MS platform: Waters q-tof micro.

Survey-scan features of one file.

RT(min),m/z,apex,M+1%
2.92,776.571,1.9e3,51
2.92,509.322,1.6e3,25
2.93,674.527,1.5e3,-
2.94,800.583,1.4e3,-
2.94,673.527,4.3e3,-
2.94,774.565,4.0e3,-
2.94,684.495,1.4e3,45
2.96,746.531,1.9e3,47
2.96,736.588,1.7e3,46
2.96,622.475,1.4e3,-
2.97,698.477,1.7e3,38
2.98,853.560,2.0e3,-
2.99,852.556,3.8e3,52
3.00,772.548,4.7e3,49
3.00,776.573,3.9e3,-
3.01,566.456,2.0e3,-
3.01,853.578,1.5e3,-
3.02,770.530,1.4e3,38
3.04,727.516,1.4e3,-
3.05,597.487,1.5e3,-
3.05,726.508,3.1e3,-
3.05,547.476,1.4e3,-
3.06,802.542,1.7e3,-
3.06,703.510,4.7e3,35
3.06,814.537,2.3e3,-
3.06,727.507,1.5e3,-
3.07,798.565,5.0e3,46
3.07,736.548,1.8e3,-
3.07,778.587,5.8e3,31
3.09,774.564,6.5e3,43
3.11,750.564,7.3e3,-
3.11,452.519,1.5e3,36
3.13,800.578,2.0e3,-
3.13,722.532,2.8e3,41
3.13,736.585,2.0e3,42
3.13,1159.682,1.3e3,77
3.17,752.524,7.7e3,45
3.17,573.487,2.0e3,-
3.18,883.532,2.3e3,-
3.18,830.561,1.4e3,-
3.18,734.530,1.4e3,41
3.18,800.573,1.4e3,-
3.19,748.545,1.7e3,-
3.19,828.555,7.6e3,59
3.20,780.549,2.5e3,-
3.20,624.506,2.0e3,27
3.21,855.567,1.7e3,22
3.21,661.529,4.1e3,-
3.21,623.503,4.6e3,-
3.21,854.573,3.3e3,45
3.22,664.482,1.6e3,-
3.22,800.525,2.7e3,-
3.22,679.467,1.3e3,51
3.22,724.550,3.7e3,49
3.22,780.543,3.3e3,21
3.23,664.493,4.1e3,47
3.23,854.569,1.8e3,-
3.23,708.556,1.6e3,-
3.23,900.559,2.9e3,57
3.24,802.541,3.1e3,51
3.25,792.576,1.0e4,52
3.25,429.373,9.6e3,-
3.25,430.378,4.8e3,-
3.25,708.551,1.6e3,56
3.25,485.341,1.3e3,-
3.25,774.561,1.4e3,29
3.26,469.365,4.9e3,40
3.28,793.587,1.9e3,-
3.28,658.478,3.1e3,45
3.28,746.529,1.8e3,73
3.28,687.546,2.9e3,40
3.29,690.508,3.7e3,38
3.29,818.591,3.2e3,-
3.29,691.520,1.8e3,-
3.29,732.550,1.6e3,-
3.30,719.571,2.5e3,46
3.31,700.493,7.1e3,38
3.31,801.648,2.1e3,53
3.31,819.597,1.4e3,30
3.31,339.290,1.4e3,-
3.31,800.576,2.5e3,-
3.32,830.571,2.0e3,-
3.32,712.530,5.4e3,39
3.32,608.467,1.3e3,-
3.33,662.514,6.8e3,46
3.33,778.609,1.4e3,-
3.34,738.547,1.3e3,-
3.34,826.542,2.5e3,57
3.34,752.519,1.3e3,24
3.34,691.530,1.6e3,-
3.34,611.503,1.5e3,-
3.36,726.509,2.6e3,44
3.36,800.525,1.4e3,-
3.36,777.586,1.6e3,-
3.36,836.520,1.8e3,-
3.36,748.536,1.7e3,-
3.37,366.374,9.0e3,32
3.37,496.341,2.1e3,-
3.37,686.511,1.3e3,-
3.37,748.548,2.7e3,59
